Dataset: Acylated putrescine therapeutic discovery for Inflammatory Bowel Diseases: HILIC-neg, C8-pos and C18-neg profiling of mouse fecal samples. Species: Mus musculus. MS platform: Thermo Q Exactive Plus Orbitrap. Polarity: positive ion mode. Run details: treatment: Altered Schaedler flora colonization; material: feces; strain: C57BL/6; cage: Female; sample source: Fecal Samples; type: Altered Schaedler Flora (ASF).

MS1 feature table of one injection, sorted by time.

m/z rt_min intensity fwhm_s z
789.580 7.92 6.5e5 9 3
523.472 7.92 4.8e5 4 1
607.449 7.92 4.6e5 8 1
803.921 7.92 4.1e5 5 1
701.607 7.92 2.6e5 4 -
655.732 7.92 2.2e5 6 -
711.196 7.93 1.1e6 8 1
452.363 7.93 7.0e5 7 -
596.693 7.93 6.4e5 8 -
804.589 7.93 5.2e5 7 -
692.522 7.93 4.7e5 4 1
559.472 7.93 4.4e5 6 1
437.375 7.93 4.3e5 5 -
481.383 7.93 3.0e5 4 1
704.523 7.93 2.5e5 9 1
454.373 7.93 2.1e5 4 -
1058.280 7.93 1.9e5 8 2
774.904 7.93 9.3e5 8 -
711.865 7.93 8.6e5 8 -
655.481 7.93 3.9e5 6 -
602.513 7.93 3.0e5 4 1
1035.765 7.93 2.1e5 7 -
698.556 7.94 6.9e5 3 1
585.687 7.94 6.4e5 7 -
395.368 7.94 4.4e5 4 -
279.232 7.94 3.1e5 5 -
697.859 7.94 2.1e5 4 -
697.190 7.94 8.9e5 9 -
628.552 7.94 4.5e5 3 1
665.986 7.94 3.3e5 7 2
541.465 7.94 2.6e5 5 -
447.360 7.94 2.3e5 6 -
666.738 7.94 2.0e5 6 -
592.186 7.94 1.9e5 2 2
789.245 7.95 5.7e5 7 1
697.524 7.95 4.3e5 7 -
676.505 7.95 2.1e5 4 -
339.289 7.95 1.9e5 4 -
696.521 7.95 1.2e6 8 3
425.378 7.95 4.2e5 4 1
654.979 7.95 3.5e5 7 -
760.898 7.95 3.4e5 9 -
681.579 7.95 2.2e5 3 1
469.345 7.95 2.0e5 7 -
540.463 7.96 5.6e5 5 -
592.435 7.96 2.0e5 4 -
485.360 7.96 2.0e5 16 -
867.963 7.96 1.9e5 7 -
748.594 7.96 1.9e5 4 1
774.570 7.96 6.8e5 9 1
655.230 7.96 5.5e5 6 -
734.630 7.96 3.7e5 6 -
527.150 7.96 2.7e5 8 -
586.189 7.96 2.3e5 7 -
633.507 7.96 2.0e5 4 1
759.894 7.96 7.5e5 8 -
596.442 7.96 6.6e5 7 1
644.474 7.96 4.8e5 6 -
574.931 7.96 4.4e5 7 -
1013.752 7.96 3.3e5 11 -
699.593 7.96 2.7e5 7 1
853.288 7.97 2.1e5 7 3
775.239 7.97 6.7e5 7 -
574.680 7.97 6.1e5 8 -
644.223 7.97 5.6e5 6 2
585.436 7.97 5.1e5 8 2
760.229 7.98 9.9e5 9 1
760.563 7.98 6.8e5 7 -
876.560 7.98 3.7e5 3 1
633.719 7.98 3.2e5 7 -
599.504 7.98 3.1e5 4 -
526.899 7.98 2.3e5 7 -
1036.266 7.98 1.9e5 9 2
663.492 7.98 1.2e6 3 1
719.570 7.98 9.4e5 4 1
689.559 7.98 7.8e5 4 1
745.219 7.98 7.7e5 10 -
411.362 7.98 6.0e5 4 1
643.973 7.98 4.1e5 7 -
1014.253 7.98 3.9e5 8 -
746.497 7.98 2.8e5 7 1
683.183 7.98 2.8e5 9 -
852.619 7.98 2.7e5 5 1
703.011 7.98 1.9e5 7 -
658.537 7.99 8.1e5 3 1
475.379 7.99 2.3e5 4 -
623.499 7.99 2.2e5 3 -
663.612 7.99 2.2e5 5 -
516.394 7.99 1.8e5 5 -
642.514 8.00 9.4e5 4 1
574.430 8.00 4.7e5 8 1
575.182 8.00 2.6e5 6 -
636.497 8.00 2.5e5 4 1
560.504 8.00 2.3e5 5 1
632.966 8.00 4.4e5 7 2
662.609 8.00 3.4e5 6 -
837.943 8.00 2.8e5 7 3
838.947 8.00 1.9e5 7 -
745.553 8.00 1.0e6 9 3
1014.755 8.00 2.6e5 8 -
